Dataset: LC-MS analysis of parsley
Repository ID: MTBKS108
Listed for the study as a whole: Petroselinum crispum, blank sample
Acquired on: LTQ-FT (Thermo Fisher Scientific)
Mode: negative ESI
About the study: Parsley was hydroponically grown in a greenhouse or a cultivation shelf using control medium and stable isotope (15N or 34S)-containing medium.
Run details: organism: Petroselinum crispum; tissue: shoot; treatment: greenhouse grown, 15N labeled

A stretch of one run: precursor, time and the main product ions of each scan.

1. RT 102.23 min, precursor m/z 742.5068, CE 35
412.295 ... 100, 724.504 ... 9

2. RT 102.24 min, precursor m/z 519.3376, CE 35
265.117 ... 15, 475.338 ... 35, 476.417 ... 12, 501.374 ... 100, 502.393 ... 34, 503.405 ... 40, 504.412 ... 16

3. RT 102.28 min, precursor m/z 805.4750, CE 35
474.339 ... 5, 561.218 ... 5, 661.811 ... 8, 689.332 ... 4, 713.505 ... 6, 717.107 ... 4, 742.977 ... 7, 743.960 ... 15, 745.682 ... 23, 747.419 ... 17, 758.749 ... 14, 759.516 ... 100, 760.773 ... 9, 761.866 ... 10, 769.532 ... 6, 786.105 ... 11, 787.016 ... 8, 787.835 ... 25

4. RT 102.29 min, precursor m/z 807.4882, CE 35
513.205 ... 25, 631.577 ... 10, 676.871 ... 10, 706.163 ... 13, 713.715 ... 10, 723.192 ... 10, 733.957 ... 10, 745.014 ... 30, 745.999 ... 17, 746.928 ... 18, 747.765 ... 19, 749.738 ... 9, 760.617 ... 19, 761.438 ... 60, 762.799 ... 29, 786.769 ... 10, 788.733 ... 66, 789.845 ... 100

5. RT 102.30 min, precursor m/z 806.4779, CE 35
576.501 ... 11, 673.607 ... 8, 675.829 ... 10, 743.866 ... 24, 744.675 ... 20, 745.644 ... 24, 746.746 ... 15, 747.582 ... 12, 760.202 ... 100, 761.466 ... 27, 762.704 ... 25, 770.179 ... 28, 774.456 ... 15, 777.828 ... 16, 778.450 ... 9, 786.523 ... 9, 787.821 ... 67, 788.717 ... 34

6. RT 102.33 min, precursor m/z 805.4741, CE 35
689.191 ... 5, 712.798 ... 4, 733.534 ... 9, 742.925 ... 5, 743.734 ... 16, 745.705 ... 8, 747.066 ... 14, 758.828 ... 26, 759.509 ... 100, 761.151 ... 7, 769.051 ... 4, 770.016 ... 5, 777.176 ... 10, 786.532 ... 10, 787.743 ... 36

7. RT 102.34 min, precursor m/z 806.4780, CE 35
544.102 ... 9, 633.776 ... 16, 702.968 ... 9, 703.653 ... 10, 712.418 ... 11, 716.723 ... 9, 743.420 ... 9, 744.697 ... 12, 745.616 ... 22, 746.441 ... 18, 747.516 ... 38, 759.833 ... 38, 760.543 ... 100, 761.818 ... 26, 762.762 ... 10, 769.772 ... 9, 787.685 ... 98, 788.726 ... 52

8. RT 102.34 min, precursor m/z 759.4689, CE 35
249.156 ... 22, 291.247 ... 100, 413.275 ... 6, 509.219 ... 29, 527.179 ... 29, 712.458 ... 17, 713.482 ... 12, 714.734 ... 4

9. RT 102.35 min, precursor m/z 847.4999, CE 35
683.582 ... 7, 701.472 ... 100, 829.551 ... 5

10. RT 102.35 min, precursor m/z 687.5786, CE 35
641.687 ... 26, 642.655 ... 100, 643.595 ... 4, 669.628 ... 8, 670.408 ... 6

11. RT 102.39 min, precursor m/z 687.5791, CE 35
279.297 ... 8, 641.606 ... 100, 643.545 ... 4

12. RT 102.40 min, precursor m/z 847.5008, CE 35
683.606 ... 7, 701.471 ... 100

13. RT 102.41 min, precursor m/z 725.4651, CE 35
285.293 ... 16, 311.283 ... 9, 414.509 ... 6, 431.411 ... 33, 432.277 ... 5, 479.436 ... 5, 579.412 ... 100, 580.440 ... 52, 594.293 ... 4, 619.401 ... 6, 639.242 ... 4, 650.086 ... 5, 665.551 ... 6, 681.542 ... 6, 707.529 ... 36, 708.585 ... 20, 709.603 ... 5, 711.965 ... 5

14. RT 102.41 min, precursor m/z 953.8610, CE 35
699.612 ... 89, 937.839 ... 100

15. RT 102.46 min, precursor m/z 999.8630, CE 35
785.624 ... 10, 830.151 ... 10, 909.736 ... 14, 954.820 ... 34, 964.186 ... 5, 971.394 ... 13, 981.438 ... 100, 982.478 ... 93, 983.618 ... 5

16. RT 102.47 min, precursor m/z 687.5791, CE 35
279.346 ... 7, 641.753 ... 100

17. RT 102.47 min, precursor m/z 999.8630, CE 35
522.681 ... 7, 648.559 ... 11, 700.962 ... 4, 729.136 ... 10, 754.353 ... 12, 776.751 ... 8, 781.007 ... 27, 857.191 ... 13, 866.402 ... 12, 887.086 ... 7, 907.080 ... 7, 912.993 ... 7, 939.748 ... 11, 957.591 ... 10, 958.435 ... 13, 982.593 ... 94, 983.610 ... 100

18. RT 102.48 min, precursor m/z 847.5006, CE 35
683.509 ... 7, 701.456 ... 100

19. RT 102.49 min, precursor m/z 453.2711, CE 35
407.387 ... 100, 409.432 ... 4, 434.784 ... 7, 435.462 ... 13

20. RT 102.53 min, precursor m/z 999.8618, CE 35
507.207 ... 5, 547.112 ... 6, 599.728 ... 7, 618.615 ... 39, 711.315 ... 9, 729.480 ... 9, 843.402 ... 21, 912.251 ... 18, 956.084 ... 8, 981.470 ... 100, 982.610 ... 95, 984.150 ... 8

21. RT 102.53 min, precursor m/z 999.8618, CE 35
363.178 ... 6, 453.548 ... 7, 852.777 ... 39, 939.445 ... 5, 957.250 ... 6, 980.765 ... 35, 982.485 ... 100, 991.674 ... 14

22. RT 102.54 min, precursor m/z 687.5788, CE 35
279.233 ... 10, 280.335 ... 8, 641.644 ... 100

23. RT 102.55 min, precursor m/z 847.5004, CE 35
683.494 ... 6, 684.595 ... 7, 701.495 ... 96, 702.587 ... 100

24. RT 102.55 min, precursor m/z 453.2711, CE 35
391.412 ... 16, 407.378 ... 100, 409.412 ... 8, 434.922 ... 8, 435.526 ... 25

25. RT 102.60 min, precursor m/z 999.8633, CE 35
309.137 ... 10, 391.009 ... 10, 475.028 ... 8, 641.429 ... 11, 647.516 ... 7, 746.782 ... 11, 765.528 ... 12, 785.917 ... 8, 817.973 ... 7, 822.958 ... 9, 853.711 ... 10, 855.069 ... 11, 903.173 ... 8, 925.174 ... 5, 938.229 ... 36, 981.562 ... 100, 982.591 ... 27, 998.335 ... 9

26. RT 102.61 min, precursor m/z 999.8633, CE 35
592.393 ... 8, 670.114 ... 6, 672.669 ... 36, 770.425 ... 28, 837.923 ... 14, 886.768 ... 19, 912.858 ... 11, 922.964 ... 9, 924.982 ... 15, 940.438 ... 8, 955.824 ... 18, 982.985 ... 100, 983.614 ... 54

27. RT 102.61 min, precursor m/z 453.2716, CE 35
407.335 ... 100, 434.771 ... 5

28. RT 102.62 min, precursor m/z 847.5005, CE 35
684.500 ... 5, 685.579 ... 5, 701.587 ... 27, 702.559 ... 85, 703.555 ... 100, 785.361 ... 5, 803.114 ... 11, 805.812 ... 4, 831.667 ... 8

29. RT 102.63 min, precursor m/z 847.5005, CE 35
684.637 ... 6, 701.466 ... 43, 702.448 ... 100, 829.766 ... 4

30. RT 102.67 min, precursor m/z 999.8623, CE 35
395.439 ... 8, 559.507 ... 6, 569.402 ... 6, 573.587 ... 19, 717.743 ... 6, 847.927 ... 4, 887.792 ... 20, 939.827 ... 15, 946.789 ... 6, 957.959 ... 39, 969.199 ... 13, 983.735 ... 67, 984.742 ... 100

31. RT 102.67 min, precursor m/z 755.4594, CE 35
413.369 ... 8, 433.235 ... 6, 469.570 ... 7, 471.689 ... 5, 474.242 ... 5, 517.503 ... 7, 679.507 ... 5, 680.767 ... 5, 696.429 ... 9, 697.411 ... 5, 699.852 ... 10, 701.593 ... 100, 709.076 ... 25, 710.857 ... 11, 713.640 ... 6, 719.141 ... 5, 736.381 ... 11, 737.581 ... 21

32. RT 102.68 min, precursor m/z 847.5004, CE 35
684.509 ... 7, 701.469 ... 45, 702.420 ... 100

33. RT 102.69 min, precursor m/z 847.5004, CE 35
277.328 ... 11, 289.257 ... 7, 307.353 ... 4, 684.507 ... 7, 685.546 ... 7, 701.503 ... 14, 702.539 ... 69, 703.508 ... 100, 803.433 ... 12, 830.761 ... 4, 831.677 ... 5, 833.688 ... 5

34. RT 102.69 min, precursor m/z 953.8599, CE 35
699.576 ... 82, 937.819 ... 100

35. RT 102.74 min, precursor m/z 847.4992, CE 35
277.178 ... 5, 684.538 ... 4, 685.429 ... 10, 701.505 ... 12, 702.541 ... 76, 703.477 ... 100, 803.198 ... 8, 830.899 ... 9, 831.712 ... 7

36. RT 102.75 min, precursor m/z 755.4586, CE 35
387.400 ... 7, 447.168 ... 6, 552.571 ... 5, 555.139 ... 5, 567.375 ... 5, 595.513 ... 5, 694.695 ... 7, 695.614 ... 16, 701.700 ... 86, 708.581 ... 9, 709.221 ... 100, 711.195 ... 10, 713.850 ... 6, 718.657 ... 8, 736.584 ... 17, 737.707 ... 10, 745.902 ... 5

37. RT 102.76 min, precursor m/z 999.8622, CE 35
534.593 ... 24, 582.096 ... 9, 705.790 ... 10, 731.619 ... 33, 811.734 ... 12, 829.771 ... 23, 885.384 ... 12, 896.445 ... 16, 898.450 ... 36, 935.655 ... 16, 939.212 ... 29, 941.873 ... 17, 955.953 ... 37, 957.051 ... 15, 958.268 ... 28, 980.914 ... 10, 983.710 ... 100, 984.518 ... 51

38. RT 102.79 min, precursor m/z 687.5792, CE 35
641.785 ... 24, 642.593 ... 100, 670.292 ... 7

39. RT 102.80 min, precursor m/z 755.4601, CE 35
279.316 ... 12, 413.050 ... 4, 447.187 ... 8, 581.295 ... 4, 681.423 ... 5, 686.442 ... 8, 687.206 ... 10, 693.420 ... 5, 701.519 ... 77, 708.829 ... 59, 709.435 ... 100, 716.575 ... 7, 718.683 ... 5, 736.557 ... 7, 737.488 ... 13

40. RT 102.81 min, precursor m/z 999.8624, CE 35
587.234 ... 13, 591.834 ... 14, 748.092 ... 9, 803.986 ... 12, 817.660 ... 14, 849.266 ... 15, 851.939 ... 7, 873.229 ... 11, 898.009 ... 21, 910.029 ... 7, 927.834 ... 12, 940.028 ... 32, 940.708 ... 9, 942.366 ... 8, 947.958 ... 16, 957.560 ... 7, 981.008 ... 15, 983.735 ... 100

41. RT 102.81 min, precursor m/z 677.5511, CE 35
269.270 ... 6, 421.259 ... 6, 491.522 ... 6, 593.123 ... 7, 593.995 ... 4, 603.454 ... 4, 612.875 ... 11, 615.550 ... 23, 617.602 ... 4, 630.825 ... 8, 631.715 ... 13, 632.829 ... 11, 633.745 ... 18, 641.328 ... 7, 659.447 ... 100, 660.429 ... 4

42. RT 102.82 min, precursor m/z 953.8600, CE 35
699.685 ... 79, 937.810 ... 100

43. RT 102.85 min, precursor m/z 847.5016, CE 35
683.520 ... 8, 701.445 ... 100

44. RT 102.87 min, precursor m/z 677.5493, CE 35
465.423 ... 6, 591.982 ... 5, 593.214 ... 21, 597.825 ... 5, 603.563 ... 8, 612.879 ... 16, 615.656 ... 20, 617.305 ... 7, 618.590 ... 6, 619.594 ... 19, 623.181 ... 9, 631.219 ... 16, 632.539 ... 8, 633.666 ... 45, 641.250 ... 6, 641.956 ... 6, 658.957 ... 14, 659.639 ... 100

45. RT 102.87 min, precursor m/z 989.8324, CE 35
447.369 ... 22, 465.794 ... 23, 579.344 ... 17, 631.923 ... 20, 724.489 ... 17, 737.180 ... 16, 773.002 ... 43, 775.716 ... 82, 779.283 ... 20, 813.658 ... 16, 816.072 ... 28, 915.969 ... 34, 920.678 ... 41, 943.378 ... 32, 945.458 ... 54, 946.142 ... 100, 954.023 ... 34, 971.789 ... 79

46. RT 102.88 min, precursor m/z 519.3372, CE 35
265.063 ... 13, 475.374 ... 35, 476.453 ... 10, 501.391 ... 100, 502.417 ... 32, 503.432 ... 42, 504.353 ... 14

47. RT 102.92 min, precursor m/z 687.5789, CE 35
255.314 ... 5, 279.327 ... 13, 280.272 ... 12, 641.590 ... 100

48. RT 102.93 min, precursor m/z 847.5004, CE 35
683.449 ... 9, 701.459 ... 100

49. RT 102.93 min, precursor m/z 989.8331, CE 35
416.694 ... 10, 519.629 ... 19, 535.432 ... 31, 673.898 ... 12, 764.065 ... 10, 787.772 ... 8, 793.240 ... 18, 843.502 ... 37, 860.198 ... 15, 878.694 ... 36, 917.760 ... 49, 929.559 ... 15, 961.993 ... 15, 971.551 ... 100, 973.234 ... 32, 974.084 ... 41, 975.524 ... 37

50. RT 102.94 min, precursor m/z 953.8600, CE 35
699.660 ... 29, 700.635 ... 74, 938.299 ... 19, 938.901 ... 100

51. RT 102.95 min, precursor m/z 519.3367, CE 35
265.074 ... 15, 475.373 ... 34, 476.373 ... 12, 501.362 ... 100, 502.422 ... 35, 503.384 ... 42, 504.415 ... 17

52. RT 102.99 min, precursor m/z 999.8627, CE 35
553.360 ... 15, 598.016 ... 20, 633.758 ... 7, 714.960 ... 14, 744.737 ... 18, 851.452 ... 10, 868.789 ... 27, 894.077 ... 9, 915.303 ... 6, 931.876 ... 22, 953.627 ... 22, 955.362 ... 29, 956.216 ... 36, 963.724 ... 25, 981.683 ... 100, 982.609 ... 65, 983.644 ... 21, 985.185 ... 14

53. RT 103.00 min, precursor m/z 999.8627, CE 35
435.823 ... 6, 534.796 ... 11, 606.185 ... 6, 635.661 ... 7, 657.097 ... 11, 746.737 ... 21, 818.949 ... 8, 910.884 ... 6, 940.173 ... 8, 942.044 ... 10, 955.501 ... 18, 956.698 ... 66, 957.441 ... 15, 959.097 ... 10, 966.080 ... 6, 982.640 ... 100, 983.577 ... 34, 993.715 ... 16

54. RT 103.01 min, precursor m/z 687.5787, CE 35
255.196 ... 4, 279.191 ... 13, 280.300 ... 12, 641.615 ... 100

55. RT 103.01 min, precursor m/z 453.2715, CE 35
407.367 ... 100, 434.959 ... 7

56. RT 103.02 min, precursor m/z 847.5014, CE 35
683.511 ... 10, 701.453 ... 100, 829.592 ... 5

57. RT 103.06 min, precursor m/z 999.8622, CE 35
545.568 ... 11, 659.441 ... 12, 715.369 ... 12, 747.389 ... 25, 795.179 ... 10, 822.547 ... 19, 883.190 ... 10, 883.960 ... 23, 900.633 ... 12, 953.594 ... 15, 955.433 ... 12, 956.348 ... 17, 971.757 ... 14, 981.435 ... 100, 982.408 ... 92

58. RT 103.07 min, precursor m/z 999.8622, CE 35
510.008 ... 7, 561.103 ... 12, 746.789 ... 8, 794.175 ... 15, 821.880 ... 9, 830.922 ... 15, 842.318 ... 6, 902.774 ... 26, 904.571 ... 14, 910.997 ... 11, 924.122 ... 9, 931.371 ... 10, 932.499 ... 6, 944.368 ... 7, 956.908 ... 25, 982.723 ... 100, 983.537 ... 26, 993.718 ... 12

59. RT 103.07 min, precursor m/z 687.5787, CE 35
279.257 ... 10, 280.272 ... 7, 641.607 ... 100

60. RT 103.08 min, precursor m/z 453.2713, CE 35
407.309 ... 100, 434.837 ... 7, 435.504 ... 15

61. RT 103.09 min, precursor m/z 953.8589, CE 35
699.823 ... 43, 700.691 ... 72, 938.271 ... 20, 938.998 ... 100

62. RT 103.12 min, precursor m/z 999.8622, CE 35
661.652 ... 32, 673.604 ... 10, 689.716 ... 7, 745.060 ... 18, 835.295 ... 15, 855.299 ... 31, 911.895 ... 7, 925.480 ... 20, 937.115 ... 10, 954.532 ... 7, 955.961 ... 10, 966.464 ... 11, 967.393 ... 18, 971.592 ... 18, 981.373 ... 100, 982.506 ... 59

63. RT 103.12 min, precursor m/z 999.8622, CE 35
526.976 ... 18, 659.380 ... 13, 705.323 ... 14, 730.884 ... 10, 912.897 ... 13, 943.651 ... 9, 947.901 ... 5, 953.689 ... 9, 968.931 ... 39, 982.580 ... 82, 983.469 ... 100, 990.837 ... 13

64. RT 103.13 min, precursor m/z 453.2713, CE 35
391.421 ... 15, 407.253 ... 100, 409.459 ... 5, 434.958 ... 11

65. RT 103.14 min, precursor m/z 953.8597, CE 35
699.632 ... 25, 700.594 ... 62, 937.948 ... 6, 938.821 ... 100

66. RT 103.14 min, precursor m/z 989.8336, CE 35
625.470 ... 18, 693.360 ... 14, 760.093 ... 25, 803.738 ... 14, 811.559 ... 12, 816.819 ... 14, 839.921 ... 20, 843.301 ... 25, 871.487 ... 26, 890.010 ... 17, 903.647 ... 26, 928.052 ... 16, 929.724 ... 34, 931.403 ... 16, 945.859 ... 62, 948.306 ... 20, 971.130 ... 22, 971.821 ... 100

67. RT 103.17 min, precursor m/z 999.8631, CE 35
567.392 ... 14, 597.703 ... 38, 605.365 ... 18, 705.275 ... 27, 785.521 ... 23, 817.740 ... 27, 827.804 ... 23, 913.686 ... 37, 917.317 ... 28, 928.011 ... 26, 939.698 ... 37, 943.791 ... 14, 947.268 ... 36, 957.920 ... 27, 971.318 ... 40, 983.685 ... 100, 984.792 ... 54, 995.943 ... 15

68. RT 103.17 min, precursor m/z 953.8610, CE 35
699.627 ... 84, 937.925 ... 100

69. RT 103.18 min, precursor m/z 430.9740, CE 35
143.981 ... 5, 144.892 ... 7, 145.950 ... 6, 158.804 ... 8, 159.931 ... 6, 160.949 ... 7, 161.851 ... 6, 163.005 ... 5, 168.974 ... 23, 175.920 ... 5, 269.223 ... 4, 281.045 ... 28, 394.271 ... 18, 395.327 ... 5, 397.280 ... 8, 412.218 ... 100, 413.276 ... 31, 415.138 ... 32

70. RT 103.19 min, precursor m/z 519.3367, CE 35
265.064 ... 14, 475.363 ... 35, 476.410 ... 14, 501.391 ... 100, 502.392 ... 34, 503.408 ... 48, 504.484 ... 17

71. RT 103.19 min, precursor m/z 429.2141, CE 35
143.953 ... 15, 158.938 ... 17, 159.922 ... 4, 160.931 ... 10, 161.938 ... 9, 175.980 ... 12, 176.949 ... 6, 393.417 ... 17, 396.283 ... 13, 409.255 ... 4, 410.784 ... 27, 411.417 ... 100, 414.371 ... 33

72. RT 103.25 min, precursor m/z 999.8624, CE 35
338.113 ... 8, 549.876 ... 6, 593.564 ... 9, 637.875 ... 15, 755.430 ... 7, 819.138 ... 10, 895.623 ... 9, 914.234 ... 10, 917.715 ... 7, 927.027 ... 5, 939.789 ... 13, 941.527 ... 5, 956.487 ... 6, 957.791 ... 6, 961.482 ... 11, 973.482 ... 9, 983.927 ... 100, 984.668 ... 19

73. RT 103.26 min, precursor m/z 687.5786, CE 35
641.831 ... 27, 642.741 ... 100, 644.706 ... 5, 646.104 ... 5

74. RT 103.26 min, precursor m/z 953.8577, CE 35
699.690 ... 74, 937.263 ... 6, 937.868 ... 100
